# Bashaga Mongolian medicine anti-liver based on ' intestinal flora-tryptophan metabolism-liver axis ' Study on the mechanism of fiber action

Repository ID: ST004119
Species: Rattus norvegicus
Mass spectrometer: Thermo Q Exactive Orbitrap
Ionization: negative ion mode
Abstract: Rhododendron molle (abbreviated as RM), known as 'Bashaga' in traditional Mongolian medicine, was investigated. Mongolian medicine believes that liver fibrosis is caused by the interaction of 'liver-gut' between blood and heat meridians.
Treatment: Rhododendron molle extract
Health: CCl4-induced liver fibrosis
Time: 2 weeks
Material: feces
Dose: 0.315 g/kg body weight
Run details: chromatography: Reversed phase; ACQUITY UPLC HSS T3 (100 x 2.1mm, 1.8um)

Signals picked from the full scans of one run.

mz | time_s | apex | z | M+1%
411.880 | 594 | 6.1e4 | - | -
525.289 | 594 | 5.9e4 | - | -
120.895 | 594 | 5.3e4 | - | -
715.500 | 594 | 4.2e4 | - | -
119.906 | 594 | 4.1e4 | - | -
479.374 | 594 | 3.6e4 | - | -
112.984 | 596 | 4.5e5 | - | -
435.312 | 596 | 1.6e5 | - | -
192.928 | 596 | 1.3e5 | - | -
492.369 | 596 | 1.2e5 | - | -
465.342 | 596 | 9.6e4 | - | -
326.903 | 596 | 7.7e4 | - | -
586.504 | 596 | 6.2e4 | - | -
234.819 | 596 | 5.9e4 | - | -
509.384 | 596 | 5.9e4 | - | -
215.001 | 596 | 5.6e4 | - | -
506.340 | 596 | 4.7e4 | - | -
413.881 | 596 | 4.5e4 | - | -
260.916 | 596 | 4.3e4 | - | -
235.843 | 596 | 4.0e4 | - | -
358.841 | 596 | 3.5e4 | - | -
536.275 | 596 | 3.4e4 | - | -
447.348 | 598 | 2.3e5 | 1 | 37
118.926 | 598 | 2.1e5 | - | -
507.309 | 598 | 1.5e5 | - | -
313.275 | 598 | 1.0e5 | - | -
538.422 | 598 | 8.7e4 | - | -
489.230 | 598 | 7.6e4 | - | -
425.283 | 598 | 6.9e4 | - | -
385.205 | 598 | 6.5e4 | - | -
637.467 | 598 | 6.0e4 | 1 | 43
491.374 | 598 | 4.0e4 | - | -
490.278 | 601 | 5.4e5 | 1 | 31
468.296 | 601 | 4.2e5 | - | -
439.246 | 601 | 1.5e5 | - | -
439.354 | 601 | 1.3e5 | - | -
495.270 | 601 | 9.6e4 | - | -
171.946 | 601 | 5.2e4 | - | -
719.508 | 601 | 5.1e4 | - | -
277.906 | 601 | 3.3e4 | - | -
312.254 | 603 | 4.8e5 | 1 | 20
594.377 | 603 | 1.4e5 | - | -
471.347 | 603 | 1.3e5 | - | -
453.195 | 605 | 4.2e5 | - | -
401.142 | 605 | 3.8e5 | - | -
471.310 | 605 | 3.5e5 | 1 | 28
560.337 | 605 | 8.8e4 | - | -
524.308 | 605 | 5.5e4 | - | -
397.168 | 605 | 4.7e4 | - | -
191.107 | 605 | 4.6e4 | - | -
521.384 | 605 | 4.2e4 | - | -
431.316 | 607 | 1.5e5 | - | -
321.243 | 607 | 1.1e5 | - | -
372.257 | 607 | 1.0e5 | - | -
490.330 | 607 | 5.1e4 | - | -
440.249 | 607 | 3.8e4 | - | -
603.426 | 607 | 3.8e4 | - | -
493.353 | 607 | 3.4e4 | - | -
174.863 | 607 | 3.3e4 | - | -
564.338 | 609 | 5.4e5 | 1 | 29
701.431 | 609 | 3.7e5 | 1 | 47
537.320 | 609 | 2.5e5 | - | -
501.342 | 609 | 1.4e5 | 1 | 43
535.273 | 609 | 8.5e4 | - | -
619.278 | 609 | 7.5e4 | - | -
415.285 | 609 | 6.6e4 | - | -
601.267 | 609 | 6.0e4 | - | -
321.210 | 609 | 3.4e4 | - | -
374.270 | 611 | 2.9e5 | - | -
673.540 | 611 | 1.8e5 | 1 | 47
577.361 | 611 | 1.4e5 | - | -
475.342 | 611 | 7.2e4 | - | -
639.483 | 611 | 7.0e4 | 1 | 59
211.914 | 611 | 3.7e4 | - | -
444.311 | 614 | 4.7e5 | 1 | 27
461.327 | 614 | 3.1e5 | 1 | 25
406.145 | 614 | 2.7e5 | - | -
532.327 | 614 | 2.7e5 | - | -
462.120 | 614 | 2.5e5 | - | -
607.458 | 614 | 2.4e5 | 1 | 46
482.396 | 614 | 2.3e5 | 1 | 45
582.321 | 614 | 1.8e5 | - | -
396.116 | 614 | 1.8e5 | - | -
134.895 | 614 | 1.5e5 | - | -
427.296 | 614 | 1.1e5 | - | -
178.842 | 614 | 7.5e4 | - | -
393.138 | 614 | 7.4e4 | - | -
508.313 | 614 | 6.5e4 | - | -
148.969 | 614 | 5.5e4 | - | -
138.889 | 614 | 4.8e4 | - | -
431.192 | 614 | 4.6e4 | - | -
189.850 | 614 | 4.3e4 | - | -
351.290 | 614 | 4.3e4 | - | -
354.150 | 616 | 4.7e5 | 1 | 19
407.202 | 616 | 3.5e5 | - | -
340.285 | 616 | 3.3e5 | 1 | 19
391.306 | 616 | 2.7e5 | - | -
411.145 | 616 | 2.6e5 | - | -
329.186 | 616 | 2.1e5 | - | -
441.231 | 616 | 2.0e5 | 1 | 26
